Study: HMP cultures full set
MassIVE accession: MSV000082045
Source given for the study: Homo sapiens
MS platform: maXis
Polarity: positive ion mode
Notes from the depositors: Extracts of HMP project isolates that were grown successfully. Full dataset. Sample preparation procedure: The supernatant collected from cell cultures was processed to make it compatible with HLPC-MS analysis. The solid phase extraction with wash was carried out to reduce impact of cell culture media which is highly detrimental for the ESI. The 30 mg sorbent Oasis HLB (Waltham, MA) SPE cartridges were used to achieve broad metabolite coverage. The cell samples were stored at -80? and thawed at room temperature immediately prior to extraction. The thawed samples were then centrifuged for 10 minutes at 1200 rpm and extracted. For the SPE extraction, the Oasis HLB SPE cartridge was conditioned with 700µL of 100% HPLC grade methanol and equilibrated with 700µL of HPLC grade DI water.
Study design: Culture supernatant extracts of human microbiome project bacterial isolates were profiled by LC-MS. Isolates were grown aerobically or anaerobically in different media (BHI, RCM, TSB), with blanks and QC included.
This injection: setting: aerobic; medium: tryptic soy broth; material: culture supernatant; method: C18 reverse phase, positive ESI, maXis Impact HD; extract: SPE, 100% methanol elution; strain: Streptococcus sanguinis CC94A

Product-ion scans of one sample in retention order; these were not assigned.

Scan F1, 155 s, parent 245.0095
245.0097[1.00], 120.0223[0.58], 153.9982[0.42], 98.0119[0.10], 217.0283[0.10], 172.0291[0.07], 152.9916[0.06], 121.0252[0.05], 155.0011[0.02]

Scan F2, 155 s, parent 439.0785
211.0420[1.00], 439.0778[0.70], 324.0711[0.55], 86.0542[0.50], 183.0604[0.50], 326.0489[0.45], 229.0431[0.37], 116.0137[0.23], 212.0448[0.11], 325.0736[0.09], 213.0540[0.09], 155.0057[0.08], 327.0515[0.07], 342.0738[0.06], 230.0470[0.05], 184.0615[0.05], 120.0222[0.05], 127.0252[0.04], 197.0343[0.04], 185.0744[0.04]

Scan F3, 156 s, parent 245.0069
245.0065[1.00], 120.0207[0.72], 153.9967[0.51], 98.0114[0.18], 217.0255[0.11], 172.0264[0.07], 121.0208[0.06], 152.9888[0.05], 130.9827[0.04], 154.9969[0.04]

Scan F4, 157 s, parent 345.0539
110.0178[1.00], 251.0287[0.90], 229.0430[0.64], 116.0140[0.50], 223.0474[0.49], 178.0473[0.33], 86.0542[0.32], 111.0200[0.10], 252.0333[0.10], 165.9798[0.08], 230.0453[0.08], 234.0108[0.08], 183.0615[0.08], 224.0481[0.07], 217.0455[0.06], 137.9997[0.06], 211.0433[0.06], 261.0103[0.04], 206.0296[0.04]

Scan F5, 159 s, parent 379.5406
118.0340[1.00], 217.0376[0.99], 245.0211[0.80], 143.0555[0.70], 344.0295[0.64], 102.0088[0.62], 227.0039[0.59], 268.0454[0.50], 120.0270[0.42], 171.0369[0.32], 199.0201[0.29], 229.0179[0.29], 84.0066[0.27], 244.0223[0.21], 183.0299[0.19], 218.0417[0.18], 86.0577[0.18], 326.0319[0.17], 316.0259[0.17], 345.0349[0.16], 141.0401[0.14], 342.0339[0.14], 185.0805[0.13], 194.0342[0.13], 246.0231[0.11], 197.0398[0.11], 144.0571[0.10], 374.0043[0.10], 110.0218[0.10], 229.0533[0.10], 310.0752[0.10], 169.0598[0.10], 116.0169[0.10], 269.0498[0.10], 147.0114[0.08], 169.0226[0.08]

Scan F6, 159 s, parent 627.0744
627.0731[1.00], 383.0603[0.82], 229.0537[0.54], 155.0130[0.30], 217.0374[0.17], 384.0621[0.16], 127.0298[0.13], 286.0508[0.13], 245.0228[0.10], 120.0272[0.09], 530.0640[0.07], 244.0222[0.06], 230.0117[0.06], 399.0299[0.06], 183.0683[0.06], 230.0562[0.05], 337.0760[0.04], 240.0623[0.03], 252.0240[0.03]

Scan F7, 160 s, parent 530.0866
229.0636[1.00], 155.0196[0.22], 127.0360[0.19], 530.0868[0.14], 230.0661[0.12], 302.0299[0.09], 120.0323[0.06], 376.0750[0.06]

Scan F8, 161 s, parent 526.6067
229.0639[1.00], 127.0364[0.20], 155.0194[0.18], 302.0304[0.10], 230.0653[0.09], 86.0624[0.09], 442.0871[0.09], 376.0712[0.08], 425.0384[0.07], 120.0323[0.05], 526.6093[0.04], 169.0676[0.04]

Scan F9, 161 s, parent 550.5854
230.0271[1.00], 136.0240[0.29], 365.0814[0.20], 155.0229[0.19], 235.0557[0.16], 217.0521[0.15], 337.0970[0.13], 231.0293[0.12], 183.0802[0.11], 213.0066[0.10], 245.0361[0.09], 263.0410[0.09], 133.0104[0.06], 127.0376[0.06], 120.0354[0.05], 252.0388[0.05], 360.0554[0.04]

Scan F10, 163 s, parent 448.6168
116.0317[1.00], 171.0923[0.57], 120.0407[0.40], 84.0159[0.31], 342.0683[0.26], 199.0773[0.26], 227.0268[0.25], 217.0609[0.24], 101.0366[0.21], 86.0675[0.20], 245.0463[0.11], 195.0486[0.11], 126.0117[0.10], 98.0270[0.10], 427.1276[0.08], 167.0612[0.08], 226.0419[0.07], 117.0338[0.05], 172.0946[0.05]

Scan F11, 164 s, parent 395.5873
136.0331[1.00], 120.0414[0.43], 229.0841[0.43], 217.0661[0.41], 116.0316[0.35], 86.0694[0.28], 145.0284[0.25], 91.0250[0.25], 229.0252[0.22], 110.0368[0.22], 261.0428[0.19], 318.0432[0.18], 383.1075[0.17], 239.0570[0.15], 245.0500[0.15], 217.0307[0.14], 127.0453[0.14], 155.0350[0.13], 203.0183[0.13], 168.0246[0.13], 183.0351[0.12], 290.0704[0.11], 213.0596[0.11], 118.0269[0.10], 130.0334[0.10], 233.0559[0.10], 302.0532[0.09], 262.0441[0.09], 211.0431[0.09], 137.0343[0.08], 319.0446[0.08], 197.0659[0.08], 144.0372[0.08], 156.0487[0.08], 218.0676[0.08], 281.0671[0.07]

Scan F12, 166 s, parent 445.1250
136.0385[1.00], 229.0937[0.54], 235.0818[0.48], 383.1273[0.45], 399.0956[0.24], 217.0754[0.24], 155.0404[0.23], 245.0609[0.21], 286.0984[0.14], 127.0527[0.13], 263.0671[0.13], 120.0475[0.12], 384.1293[0.10], 137.0416[0.08], 400.0947[0.07], 236.0844[0.07], 116.0395[0.06], 86.0738[0.05], 218.0783[0.04], 91.0293[0.04], 183.0985[0.04]

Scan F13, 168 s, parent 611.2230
245.0633[1.00], 197.0882[0.30], 169.0986[0.25], 296.1364[0.17], 583.2059[0.15], 86.0784[0.14], 395.1853[0.11], 246.0666[0.11], 120.0552[0.10], 217.0892[0.09], 342.1105[0.08], 101.0495[0.07], 84.0272[0.07], 455.1722[0.06], 195.0733[0.06], 295.1272[0.06], 584.2089[0.05], 425.1781[0.04], 201.0822[0.04]

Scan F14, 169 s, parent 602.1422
217.0887[1.00], 360.1184[0.99], 340.0630[0.82], 245.0785[0.61], 116.0464[0.55], 459.1140[0.51], 120.0562[0.30], 487.1018[0.28], 167.0476[0.28], 361.1220[0.19], 341.0673[0.19], 229.1083[0.13], 218.0931[0.12], 460.1147[0.11], 263.0845[0.11], 602.1433[0.11], 86.0786[0.10], 246.0808[0.08], 215.0393[0.07], 312.0767[0.07], 171.0767[0.07], 488.1002[0.06], 257.0426[0.06], 265.1008[0.06], 227.0584[0.06], 344.1125[0.06], 160.0190[0.05], 329.1172[0.05], 342.0565[0.05], 212.0616[0.05], 143.0893[0.04], 155.0498[0.04]

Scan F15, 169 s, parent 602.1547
360.1253[1.00], 217.0938[0.86], 340.0696[0.79], 245.0829[0.49], 116.0487[0.48], 459.1237[0.40], 487.1121[0.28], 167.0504[0.27], 120.0582[0.24], 361.1288[0.17], 229.1118[0.13], 460.1267[0.13], 341.0749[0.13], 263.0883[0.10], 218.0972[0.10], 246.0854[0.09], 488.1158[0.08], 602.1544[0.07], 86.0802[0.06], 257.0468[0.05], 136.0499[0.05], 312.0816[0.05], 183.1149[0.04], 326.1477[0.04], 171.0825[0.04], 215.0464[0.04]

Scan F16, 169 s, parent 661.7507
245.0685[1.00], 86.0801[0.17], 583.2196[0.15], 496.2233[0.13], 229.1116[0.12], 397.1723[0.10], 298.1223[0.09], 199.0721[0.09], 171.0815[0.08], 169.1022[0.07], 101.0512[0.07], 246.0719[0.07], 342.1187[0.07], 244.0834[0.07], 120.0585[0.06], 217.0936[0.06], 230.0730[0.06], 455.1823[0.06], 197.0924[0.06], 345.6509[0.05], 84.0288[0.05], 296.1426[0.05], 584.2197[0.05], 116.0498[0.04]

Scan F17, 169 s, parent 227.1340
227.1349[1.00], 86.0804[0.65], 182.1196[0.16], 154.1296[0.13], 199.1432[0.13], 114.0691[0.07], 98.0776[0.04], 171.0779[0.03], 200.1480[0.03]

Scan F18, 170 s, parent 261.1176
261.1172[1.00], 120.0607[0.85], 86.0823[0.23], 233.1266[0.22], 216.1029[0.15], 188.1137[0.12], 121.0642[0.08], 170.0767[0.05], 114.0735[0.04], 91.0405[0.04], 234.1308[0.04], 105.0522[0.04]

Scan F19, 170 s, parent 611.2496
245.0745[1.00], 344.1263[0.71], 199.1121[0.69], 174.0380[0.61], 287.1048[0.46], 583.2303[0.45], 171.1218[0.42], 197.0968[0.35], 120.0612[0.34], 169.1055[0.30], 227.0659[0.28], 342.1262[0.27], 217.0987[0.26], 86.0821[0.21], 195.0816[0.19], 259.1139[0.18], 455.1899[0.17], 199.0756[0.16], 296.1488[0.16], 298.1637[0.15], 229.1180[0.15], 395.2044[0.14], 584.2323[0.14], 229.0838[0.13], 101.0537[0.13], 84.0303[0.12], 246.0787[0.12], 126.0340[0.11], 167.0908[0.10], 345.1310[0.10], 464.2119[0.09], 427.2008[0.08], 492.2389[0.08], 295.1403[0.08], 118.0664[0.07], 472.2153[0.07]

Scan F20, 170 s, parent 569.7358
245.0753[1.00], 86.0826[0.45], 120.0611[0.42], 213.1256[0.41], 229.1197[0.38], 358.1409[0.36], 217.0976[0.32], 185.1361[0.29], 132.0800[0.27], 195.0829[0.25], 184.0437[0.24], 171.1204[0.21], 342.1268[0.21], 199.0758[0.21], 455.1920[0.21], 246.0784[0.19], 197.0978[0.17], 227.0682[0.17], 199.1137[0.16], 116.0510[0.13], 183.1193[0.12], 244.0882[0.11], 360.1298[0.10], 292.1199[0.09], 230.0747[0.09], 101.0549[0.09], 84.0303[0.08], 486.1854[0.08], 211.1092[0.08], 359.1474[0.08], 139.1006[0.08], 215.1037[0.08], 169.1079[0.08], 473.1978[0.08], 552.2424[0.08], 343.1298[0.08]

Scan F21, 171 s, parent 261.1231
120.0635[1.00], 261.1229[0.82], 233.1318[0.30], 188.1166[0.29], 86.0835[0.23], 216.1092[0.14], 113.0179[0.12], 103.0403[0.08], 170.0826[0.07], 91.0421[0.07], 114.0754[0.06], 85.0284[0.04], 121.0688[0.04], 189.1224[0.04]

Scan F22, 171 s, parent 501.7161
229.1228[1.00], 185.1390[0.68], 136.0565[0.65], 383.1754[0.55], 86.0845[0.55], 213.1295[0.45], 217.1016[0.29], 245.0942[0.25], 155.0599[0.24], 120.0632[0.23], 399.1458[0.22], 384.1797[0.18], 286.1360[0.17], 230.1252[0.16], 127.0681[0.14], 261.0863[0.12], 183.1233[0.09], 186.1408[0.08], 408.1368[0.06], 233.0977[0.06], 400.1509[0.06], 218.1078[0.06], 376.1677[0.06], 235.1106[0.06], 116.0552[0.06], 119.0339[0.05], 287.1429[0.05], 214.1324[0.04], 359.1536[0.04], 137.0571[0.04], 473.2053[0.04]

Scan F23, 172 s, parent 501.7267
229.1285[1.00], 383.1829[0.48], 185.1426[0.47], 86.0864[0.41], 136.0597[0.38], 217.1069[0.30], 213.1351[0.23], 399.1567[0.20], 120.0659[0.19], 155.0636[0.15], 245.0993[0.14], 183.1286[0.13], 286.1389[0.13], 127.0707[0.12], 384.1834[0.10], 116.0571[0.10], 230.1307[0.09], 473.2210[0.08], 215.1157[0.07], 408.1421[0.07], 171.1303[0.06], 137.0614[0.06], 400.1600[0.05], 376.1763[0.05], 230.0842[0.05], 359.1572[0.05], 263.1066[0.05], 380.1518[0.05], 84.0334[0.05], 342.1440[0.04]

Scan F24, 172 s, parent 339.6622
212.0938[1.00], 116.0565[0.91], 185.0868[0.28], 86.0860[0.27], 325.1656[0.18], 213.0969[0.17], 195.0681[0.16], 117.0594[0.10], 223.0607[0.09], 167.0545[0.08], 186.0862[0.06], 197.0846[0.05], 280.1517[0.04]

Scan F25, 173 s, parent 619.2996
229.1324[1.00], 326.1761[0.36], 606.2540[0.22], 120.0687[0.19], 217.1109[0.18], 281.1227[0.17], 86.0873[0.17], 212.0832[0.16], 181.0445[0.16], 395.1531[0.15], 583.2641[0.15], 245.1035[0.15], 294.1157[0.15], 266.1243[0.14], 344.1490[0.12], 249.0996[0.11], 309.1161[0.11], 440.2074[0.10], 213.1394[0.10], 227.0803[0.10], 195.0947[0.09], 405.1742[0.09], 230.1336[0.09], 171.1318[0.09], 132.0899[0.08], 327.1797[0.08], 342.1468[0.07], 185.1471[0.07], 126.0431[0.06], 231.1468[0.05], 199.1234[0.05], 199.0902[0.05], 447.1788[0.05], 183.1308[0.05], 405.6750[0.05], 584.2675[0.05]

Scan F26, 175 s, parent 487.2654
215.1281[1.00], 188.1333[0.58], 132.0730[0.56], 273.1450[0.52], 374.1882[0.51], 487.2649[0.48], 245.1511[0.19], 229.1202[0.18], 216.1318[0.12], 189.1379[0.09], 274.1492[0.09], 375.1875[0.09], 105.0645[0.09], 133.0762[0.06], 120.0739[0.06], 272.1466[0.05], 127.0794[0.05], 441.2653[0.05], 86.0916[0.05], 117.0506[0.04], 169.1272[0.04]

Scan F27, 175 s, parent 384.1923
267.1196[1.00], 215.1275[0.63], 239.1280[0.17], 268.1233[0.16], 154.0780[0.14], 126.0822[0.11], 84.0757[0.10], 216.1303[0.07], 338.1895[0.07], 86.0921[0.06], 384.1903[0.06]

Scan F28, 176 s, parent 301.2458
301.2458[1.00], 129.1003[0.52], 130.0845[0.35], 84.0796[0.35], 147.1109[0.30], 155.1401[0.07], 238.2146[0.06], 284.2194[0.05], 283.2334[0.05], 101.1062[0.03], 131.0871[0.02]

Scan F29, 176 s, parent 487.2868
215.1367[1.00], 188.1412[0.53], 273.1571[0.52], 374.2038[0.49], 487.2864[0.46], 132.0792[0.32], 245.1619[0.27], 229.1315[0.17], 216.1405[0.14], 375.2061[0.08], 274.1595[0.08], 116.0681[0.07], 86.0966[0.06], 189.1439[0.06], 272.1584[0.06], 105.0674[0.06], 146.0947[0.05], 130.0631[0.05], 370.2076[0.04], 120.0805[0.04], 133.0826[0.04], 246.1656[0.04]

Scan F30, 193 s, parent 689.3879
326.2084[1.00], 251.1045[0.30], 229.1540[0.29], 336.1924[0.22], 364.1872[0.19], 327.2113[0.15], 319.1656[0.11], 206.0822[0.08], 224.0883[0.06], 245.1169[0.06], 249.1583[0.06], 687.3759[0.05], 263.1053[0.05], 86.0965[0.04], 244.1242[0.04], 230.1579[0.04]

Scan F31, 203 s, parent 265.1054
265.1020[1.00], 250.1016[0.14], 167.1021[0.13], 105.0687[0.11], 112.9823[0.11], 116.0557[0.11], 209.0906[0.11], 212.1363[0.10], 225.0521[0.10], 91.0571[0.09], 146.0627[0.08], 214.9616[0.08], 117.0715[0.06], 263.1571[0.06], 205.1154[0.06]

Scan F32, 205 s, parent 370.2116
273.1350[1.00], 229.1561[0.87], 301.1293[0.63], 178.0610[0.32], 183.1490[0.22], 206.0556[0.22], 86.0959[0.19], 188.0454[0.19], 160.0506[0.18], 302.1295[0.16], 207.0569[0.08], 274.1299[0.08], 230.1589[0.07], 327.1935[0.06], 205.0698[0.06], 211.1494[0.05], 242.1399[0.05]

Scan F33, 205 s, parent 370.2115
273.1349[1.00], 301.1293[0.63], 178.0620[0.41], 229.1538[0.41], 160.0493[0.27], 188.0446[0.24], 206.0579[0.24], 302.1339[0.14], 274.1431[0.12], 86.0960[0.12], 230.1602[0.07], 183.1519[0.07], 211.1418[0.06], 130.0690[0.06], 179.0655[0.06], 237.0680[0.05], 205.0738[0.05], 161.0497[0.05], 184.0733[0.05], 231.0866[0.05], 275.1388[0.05], 132.0964[0.04], 355.2358[0.04]

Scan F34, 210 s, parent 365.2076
365.2054[1.00], 126.0534[0.17], 307.2725[0.12], 252.1214[0.11], 262.1418[0.11], 242.0843[0.10], 84.0485[0.10], 363.2087[0.09], 167.0276[0.09], 262.2114[0.09], 240.2277[0.08], 308.2816[0.08], 141.1010[0.08], 363.2398[0.08], 132.1040[0.07], 123.0881[0.06], 128.9793[0.06], 337.1540[0.06], 362.9005[0.06], 207.1074[0.06], 246.0621[0.06], 181.1568[0.06], 215.1410[0.06], 229.0825[0.06], 152.9465[0.06], 251.1854[0.06], 277.0518[0.06], 363.6844[0.06], 120.0782[0.05], 209.0427[0.05], 220.1944[0.05], 86.0957[0.05], 138.0882[0.05], 222.0599[0.05], 336.1475[0.05], 179.0824[0.05]

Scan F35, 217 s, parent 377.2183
377.2180[1.00], 166.0862[0.21], 184.1348[0.20], 120.0816[0.19], 331.1369[0.13], 375.2106[0.12], 103.0507[0.12], 118.0861[0.10], 167.0872[0.09], 159.0723[0.08], 229.1514[0.08], 134.9435[0.08], 287.1553[0.07], 285.1284[0.07], 356.2013[0.06], 116.0715[0.06], 221.1635[0.06], 265.1544[0.06], 203.0791[0.06], 265.1374[0.06], 130.0671[0.06], 162.0182[0.05], 205.0708[0.05], 162.0924[0.05], 319.1009[0.05], 192.0364[0.05], 364.6642[0.05], 123.1040[0.05], 199.1144[0.05], 222.0125[0.05], 276.8939[0.05], 292.1234[0.05], 299.1156[0.05], 331.0774[0.05], 333.1978[0.05], 186.1048[0.04]

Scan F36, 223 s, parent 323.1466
323.1435[1.00], 299.0957[0.14], 130.0668[0.11], 193.0335[0.09], 174.1369[0.08], 201.1079[0.08], 284.1415[0.08], 171.1092[0.07], 308.0201[0.07], 209.0995[0.07], 302.0901[0.07], 98.9803[0.07], 281.1552[0.06], 223.0873[0.06], 280.1759[0.06], 86.0965[0.06], 132.0911[0.06], 303.0623[0.06], 84.9522[0.05], 135.0827[0.05], 234.0324[0.05], 251.1263[0.05], 191.1757[0.05], 267.0968[0.05], 321.0824[0.05], 162.0854[0.05], 317.0855[0.05], 321.2049[0.05], 298.8039[0.04], 164.1224[0.04], 172.0466[0.04]

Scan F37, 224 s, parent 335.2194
335.2197[1.00], 182.0874[0.49], 333.2039[0.16], 317.1387[0.13], 308.1612[0.11], 142.0196[0.10], 314.1633[0.10], 99.0428[0.10], 120.0827[0.09], 123.0429[0.09], 136.0735[0.09], 178.0764[0.09], 253.1172[0.09], 168.0391[0.08], 274.9292[0.08], 137.0612[0.08], 137.0795[0.08], 137.1023[0.08], 333.1324[0.08], 121.0435[0.08], 210.0399[0.07], 301.1050[0.07], 86.0917[0.07], 220.0540[0.07], 231.1165[0.07], 242.1283[0.07], 278.1581[0.07], 171.1482[0.07], 187.0269[0.07], 190.0979[0.07], 279.1539[0.07], 332.1753[0.07], 161.1339[0.06], 246.1359[0.06], 249.0920[0.06], 250.9391[0.06]

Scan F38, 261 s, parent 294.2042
294.2030[1.00], 120.0950[0.17], 166.0813[0.17], 194.8596[0.14], 195.0366[0.13], 275.0839[0.13], 236.0937[0.12], 129.1041[0.12], 233.2141[0.12], 249.8601[0.11], 252.9791[0.11], 258.1420[0.11], 186.0058[0.10], 236.0139[0.10], 170.9544[0.10], 125.1300[0.09], 84.9605[0.09], 229.9927[0.09], 132.9214[0.08], 172.8605[0.08], 276.0646[0.08], 240.2362[0.07], 292.6873[0.06]

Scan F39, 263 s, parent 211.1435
211.1408[1.00], 86.0932[0.23], 98.0604[0.18], 183.1499[0.11], 114.0942[0.07], 84.9610[0.07], 125.9936[0.06], 110.0543[0.06], 137.1009[0.06], 79.0526[0.04], 97.1025[0.04], 138.1202[0.03], 184.1544[0.03], 87.0986[0.03], 188.9666[0.03], 123.0789[0.03], 147.0292[0.03], 170.9571[0.03], 154.0730[0.03]

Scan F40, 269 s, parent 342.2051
342.2065[1.00], 148.1177[0.12], 74.9259[0.11], 131.0014[0.11], 110.0710[0.10], 299.0956[0.10], 340.1068[0.10], 212.0116[0.09], 278.0864[0.09], 155.0166[0.09], 244.0737[0.09], 317.0444[0.09], 157.0613[0.08], 214.9263[0.08], 240.2053[0.08], 300.8860[0.08], 182.0292[0.08], 206.0701[0.08], 257.1343[0.08], 263.1992[0.08], 322.0433[0.08], 201.1235[0.08], 295.0421[0.08], 84.9606[0.08], 100.0375[0.08], 190.8742[0.08], 95.0855[0.07], 122.0946[0.07], 217.8947[0.07], 251.1505[0.07], 282.1428[0.07], 339.1031[0.07], 340.2455[0.07], 206.9054[0.06], 229.1528[0.06], 318.0473[0.06]
